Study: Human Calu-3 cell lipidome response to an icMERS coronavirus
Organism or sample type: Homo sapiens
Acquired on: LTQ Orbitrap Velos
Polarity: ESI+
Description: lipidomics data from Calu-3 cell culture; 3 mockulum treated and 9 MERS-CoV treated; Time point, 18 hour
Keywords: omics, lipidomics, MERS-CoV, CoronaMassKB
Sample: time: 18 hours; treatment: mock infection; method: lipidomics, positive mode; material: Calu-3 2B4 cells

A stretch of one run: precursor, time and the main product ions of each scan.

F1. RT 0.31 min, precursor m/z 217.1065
{"MZ": [110.9385, 133.0963, 155.0385, 156.0920, 157.9894, 173.0147, 175.9959, 185.1741, 198.2161, 199.2287, 200.0823, 200.8016, 205.7994, 207.9785, 209.0627, 212.0618, 213.1468], "i": [119, 214, 486, 228, 393, 999, 417, 79, 48, 550, 99, 49, 45, 53, 54, 50, 50]}

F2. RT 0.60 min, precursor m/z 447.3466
{"MZ": [85.0741, 99.0708, 141.0726, 141.8616, 166.9272, 183.1901, 254.2146, 285.0353, 289.1002, 304.8161, 307.3533, 341.1111, 342.0315, 360.1062, 363.1881, 371.0803, 371.8840, 375.4120, 384.0930, 388.3564, 403.3274, 405.4699, 411.3789, 419.1017, 429.0744, 429.9456, 431.1262, 432.2743], "i": [102, 108, 403, 19, 46, 27, 29, 53, 475, 15, 335, 31, 92, 32, 127, 90, 37, 21, 56, 21, 67, 34, 22, 41, 132, 58, 999, 39]}

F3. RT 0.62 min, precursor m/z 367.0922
{"MZ": [95.0970, 123.0398, 129.0842, 135.0513, 165.0733, 193.1936, 196.1853, 211.0384, 235.2206, 240.9847, 243.2302, 264.0862, 271.0817, 278.9949, 286.2659, 295.1143, 306.9793, 307.7346, 309.0314, 312.2113, 329.7714, 340.1745, 362.1322], "i": [26, 138, 28, 39, 87, 164, 87, 140, 39, 100, 54, 30, 41, 75, 37, 75, 65, 45, 999, 47, 87, 222, 95]}

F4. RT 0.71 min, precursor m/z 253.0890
{"MZ": [95.0949, 111.1060, 115.1416, 125.1433, 129.0582, 137.0279, 151.9276, 161.1363, 168.9298, 175.0824, 176.9761, 181.2210, 193.2411, 195.0779, 197.1157, 207.1979, 211.1471, 217.1809, 221.1721, 225.1855, 235.1910], "i": [98, 70, 144, 79, 32, 226, 62, 53, 77, 170, 81, 153, 472, 218, 151, 98, 111, 102, 87, 51, 999]}

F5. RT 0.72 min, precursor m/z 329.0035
{"MZ": [98.9841, 120.9070, 135.9968, 138.9496, 142.1388, 175.0877, 176.9774, 183.0259, 184.9497, 206.8321, 209.1435, 231.0318, 244.9478, 251.0166, 253.0627, 253.7993, 255.0432, 257.2238, 269.1805, 283.2841, 293.2893, 311.1499, 312.2039], "i": [19, 22, 23, 32, 34, 91, 98, 74, 43, 36, 87, 43, 77, 379, 999, 35, 38, 64, 171, 32, 47, 56, 96]}

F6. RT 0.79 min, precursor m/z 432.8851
{"MZ": [99.0715, 122.9505, 145.0857, 163.2055, 166.9996, 184.0899, 208.9707, 265.0224, 268.7546, 284.8414, 289.1223, 319.0354, 320.9596, 322.7870, 344.1008, 345.0594, 351.2144, 361.1321, 370.3088, 372.8893, 373.7526, 374.8799, 386.3107, 388.9197, 407.0843, 414.2170, 415.1278, 416.3883], "i": [22, 65, 23, 52, 46, 32, 153, 71, 62, 101, 56, 160, 999, 486, 147, 102, 41, 26, 39, 45, 143, 140, 120, 72, 57, 103, 252, 34]}

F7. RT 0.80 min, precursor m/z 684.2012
{"MZ": [281.1101, 341.1907, 355.1609, 359.0442, 369.2780, 429.1770, 445.1654, 535.5011, 597.4427, 602.9192, 610.2886, 640.1569, 666.7579], "i": [15, 145, 114, 40, 21, 999, 75, 30, 61, 27, 46, 37, 206]}

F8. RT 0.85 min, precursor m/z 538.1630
{"MZ": [228.9829, 281.0035, 282.1045, 283.1352, 300.9734, 416.1595, 438.9117, 442.7643, 444.4108, 452.8582, 454.1223, 505.1216, 520.2606, 521.1967], "i": [34, 79, 124, 134, 68, 37, 13, 11, 42, 13, 20, 383, 144, 999]}

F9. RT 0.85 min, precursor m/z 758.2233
{"MZ": [184.1272, 266.9704, 281.0047, 295.0559, 299.0493, 325.2260, 341.1189, 355.0710, 369.1474, 415.1259, 429.1757, 501.8069, 503.1059, 561.8730, 572.6283, 640.6108, 660.0432, 661.0219, 675.5058, 714.3965], "i": [59, 205, 560, 49, 104, 171, 38, 58, 68, 41, 167, 88, 999, 40, 128, 54, 222, 121, 56, 64]}

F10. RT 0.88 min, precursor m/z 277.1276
{"MZ": [75.0203, 113.0990, 125.0842, 137.1838, 137.9223, 147.0587, 151.0714, 161.0999, 203.0061, 207.1461, 219.1788, 247.2093, 254.7781, 259.9452], "i": [116, 76, 103, 44, 130, 204, 274, 117, 999, 504, 67, 197, 99, 257]}

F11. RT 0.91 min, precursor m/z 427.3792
{"MZ": [110.9873, 128.9169, 141.1012, 146.8845, 185.0372, 203.1658, 251.3025, 253.2284, 269.0904, 287.2348, 297.2591, 298.9376, 313.9264, 315.3037, 328.9680, 336.8717, 339.2984, 342.0997, 346.0851, 350.7303, 366.6795, 368.8666, 382.7130, 401.1622, 405.2857, 408.9141, 410.1871, 418.2877], "i": [27, 108, 16, 26, 134, 57, 57, 22, 999, 287, 42, 16, 23, 173, 38, 21, 43, 73, 17, 28, 32, 16, 68, 21, 68, 53, 76, 37]}

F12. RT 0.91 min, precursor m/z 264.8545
{"MZ": [83.1110, 95.0673, 97.1161, 109.0399, 129.0048, 135.1117, 137.0562, 139.1216, 142.0912, 148.9942, 151.1442, 153.1647, 161.0750, 164.9771, 166.9276, 177.1132, 178.0047, 193.1113, 201.1333, 203.1989, 206.1922, 207.0052, 209.1749, 218.1298, 219.2792, 229.1595, 247.2217, 248.0863], "i": [47, 83, 47, 94, 50, 99, 82, 48, 72, 50, 22, 24, 20, 16, 48, 93, 27, 61, 82, 123, 466, 123, 30, 20, 58, 24, 999, 33]}

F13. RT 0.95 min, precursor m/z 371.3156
{"MZ": [80.9398, 101.0461, 116.9827, 128.9812, 133.0491, 146.9874, 148.1226, 213.2083, 224.9987, 241.1986, 248.9431, 258.0843, 259.0831, 272.2099, 281.8559, 283.0456, 286.9363, 311.1985, 315.2038, 325.1252, 327.1967, 329.9589, 341.1668, 343.2689, 344.2496, 348.1149, 354.9705, 356.2092], "i": [47, 34, 57, 641, 80, 585, 49, 48, 34, 137, 66, 94, 999, 38, 58, 68, 56, 61, 45, 126, 70, 47, 89, 67, 104, 52, 914, 60]}

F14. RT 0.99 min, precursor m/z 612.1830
{"MZ": [207.0110, 223.0529, 268.9972, 281.1804, 283.3282, 306.7773, 355.1349, 356.0587, 357.0774, 372.1582, 373.1131, 415.0531, 416.8741, 449.0234, 514.3844, 526.9322, 527.8562, 551.7004, 566.7685, 567.7617, 569.1074, 579.5745, 584.8556, 594.2420, 595.2816], "i": [94, 93, 51, 65, 146, 43, 534, 443, 999, 62, 213, 183, 19, 40, 60, 56, 49, 72, 89, 49, 59, 58, 46, 84, 185]}

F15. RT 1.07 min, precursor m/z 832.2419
{"MZ": [185.1532, 281.2158, 355.2192, 358.8650, 415.0350, 503.2446, 633.8520, 740.7073, 744.8510, 745.7175, 788.1253, 788.8731, 797.5944, 815.3467], "i": [67, 119, 999, 257, 193, 314, 163, 50, 82, 583, 72, 165, 121, 141]}

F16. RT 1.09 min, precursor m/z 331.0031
{"MZ": [99.0528, 139.0840, 143.0965, 175.1697, 176.9191, 208.1378, 211.0062, 227.2128, 228.0841, 252.0166, 252.9820, 254.1308, 254.8993, 259.0053, 266.9643, 270.2985, 273.2288, 295.2170, 296.1821, 313.2322, 314.1958], "i": [56, 56, 92, 138, 144, 35, 83, 56, 143, 117, 999, 80, 29, 113, 42, 138, 49, 79, 79, 243, 110]}

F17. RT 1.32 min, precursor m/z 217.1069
{"MZ": [111.0645, 115.0181, 129.0245, 155.1048, 157.0780, 158.1121, 158.8921, 173.0038, 175.8646, 183.0612, 198.9877, 200.0909], "i": [32, 59, 85, 275, 264, 56, 91, 999, 80, 90, 722, 90]}

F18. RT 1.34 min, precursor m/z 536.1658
{"MZ": [120.9618, 128.9525, 139.0766, 147.0652, 149.0447, 179.8610, 221.0836, 223.0638, 238.8029, 281.0508, 299.0610, 326.9619, 341.0150, 344.9742, 415.0369], "i": [53, 78, 52, 185, 374, 44, 114, 74, 66, 999, 619, 126, 139, 165, 397]}

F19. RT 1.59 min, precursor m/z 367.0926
{"MZ": [107.0270, 122.9785, 159.1994, 187.0708, 207.1263, 211.1541, 227.1140, 231.2557, 235.0638, 237.1665, 247.1086, 249.1016, 279.1711, 283.0507, 306.9826, 307.6823, 309.1028, 319.0047, 321.3588, 322.0299, 323.1703, 326.8873, 335.2904, 340.1511, 349.3486], "i": [98, 41, 86, 58, 153, 106, 70, 107, 148, 120, 41, 158, 74, 43, 46, 75, 999, 197, 88, 52, 177, 84, 128, 455, 276]}

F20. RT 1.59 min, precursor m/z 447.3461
{"MZ": [83.0595, 85.0825, 99.0996, 141.0725, 148.9864, 167.0026, 284.9785, 289.1761, 307.2296, 343.1281, 345.1768, 349.2261, 362.9679, 373.7125, 375.1752, 386.8274, 402.0214, 402.7909, 404.7871, 416.8467, 421.2177, 428.8452, 429.4562, 431.0661, 431.9373], "i": [26, 109, 71, 608, 34, 22, 31, 576, 249, 18, 29, 92, 19, 15, 16, 130, 50, 16, 30, 48, 23, 136, 47, 999, 96]}

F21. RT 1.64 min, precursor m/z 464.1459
{"MZ": [138.0926, 170.9815, 245.2263, 248.1901, 257.3173, 297.1670, 334.2477, 369.3399, 406.1853, 408.3014, 417.2184, 419.3191, 420.0091, 429.3669, 446.3245, 447.2856], "i": [70, 47, 72, 113, 148, 58, 60, 99, 160, 51, 82, 55, 108, 185, 340, 999]}

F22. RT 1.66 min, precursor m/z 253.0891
{"MZ": [69.0108, 101.0969, 109.0517, 113.0521, 136.9626, 151.1670, 174.9159, 177.0575, 182.1037, 183.2248, 191.0798, 193.2100, 195.1115, 197.1216, 211.1113, 217.1652, 235.2215], "i": [39, 152, 211, 40, 53, 70, 214, 100, 63, 150, 103, 72, 381, 161, 53, 220, 999]}

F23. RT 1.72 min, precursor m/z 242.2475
{"MZ": [92.0475, 111.0407, 121.9003, 126.9972, 128.1099, 136.9607, 140.9591, 169.1696, 223.2841, 224.8967, 242.2478], "i": [11, 15, 11, 13, 16, 12, 13, 11, 13, 119, 999]}

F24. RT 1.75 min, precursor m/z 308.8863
{"MZ": [122.9600, 124.8923, 128.9293, 149.0890, 165.0654, 169.1212, 203.0916, 223.9029, 226.9762, 229.7732, 233.0928, 243.2790, 251.1493, 255.2736, 273.2491, 277.2884, 282.1339, 290.2585, 291.2769], "i": [49, 160, 56, 102, 68, 63, 192, 157, 125, 143, 102, 425, 549, 129, 59, 123, 65, 133, 999]}

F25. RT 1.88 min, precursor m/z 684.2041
{"MZ": [278.8766, 281.1860, 285.1014, 299.1693, 341.0393, 355.1749, 359.1425, 424.9587, 427.6579, 428.2615, 429.1939, 445.2140, 485.4271, 499.6599, 599.0161, 665.4415, 667.4985], "i": [17, 21, 27, 26, 109, 236, 26, 18, 26, 16, 999, 49, 15, 11, 26, 15, 18]}

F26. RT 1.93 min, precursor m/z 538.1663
{"MZ": [179.1730, 223.1277, 281.1772, 282.1069, 283.1494, 299.2634, 300.1320, 339.6918, 344.0515, 364.3485, 478.3277, 490.0594, 505.2766, 511.7683, 521.0986, 524.4122], "i": [18, 28, 20, 66, 233, 174, 22, 36, 12, 24, 20, 20, 245, 19, 999, 35]}

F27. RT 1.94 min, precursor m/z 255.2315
{"MZ": [71.0233, 83.0132, 102.0413, 123.0310, 135.0729, 138.0143, 143.1809, 159.0119, 171.0136, 195.2138, 197.0965, 209.1491, 219.1938, 220.2036, 227.2188, 237.1302, 238.1529], "i": [80, 28, 17, 122, 27, 52, 23, 78, 59, 82, 30, 13, 110, 27, 158, 999, 177]}

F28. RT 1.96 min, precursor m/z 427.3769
{"MZ": [111.0388, 128.9561, 139.1119, 142.9202, 165.1020, 185.1080, 203.0943, 243.0758, 266.7462, 269.1794, 287.2607, 288.1099, 297.3263, 299.0540, 306.8929, 315.3382, 329.0367, 342.2094, 366.8418, 381.2088, 385.2010, 400.9756, 408.9022, 409.9020, 418.8688], "i": [55, 160, 16, 11, 10, 203, 136, 29, 33, 999, 168, 13, 72, 11, 15, 190, 108, 25, 14, 29, 24, 12, 127, 15, 60]}

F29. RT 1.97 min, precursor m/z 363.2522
{"MZ": [148.9816, 199.1627, 217.2147, 247.1828, 247.9225, 276.2986, 300.9954, 303.0131, 317.3878, 322.9283, 345.0532, 345.9649], "i": [76, 43, 112, 999, 80, 51, 48, 211, 149, 33, 790, 281]}

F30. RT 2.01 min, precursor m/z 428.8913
{"MZ": [110.8609, 128.8241, 130.0469, 147.0730, 209.1349, 223.2095, 225.0306, 269.1128, 271.2690, 282.9654, 315.3056, 317.2930, 319.0420, 319.9678, 327.2104, 340.0882, 341.1433, 354.9499, 359.4283, 360.8423, 365.6757, 369.0251, 384.9505, 394.1613, 397.4115, 402.9429, 410.1390, 411.2281], "i": [69, 31, 27, 36, 111, 56, 40, 115, 58, 45, 46, 28, 562, 24, 44, 120, 999, 40, 57, 35, 52, 25, 24, 24, 34, 27, 180, 65]}
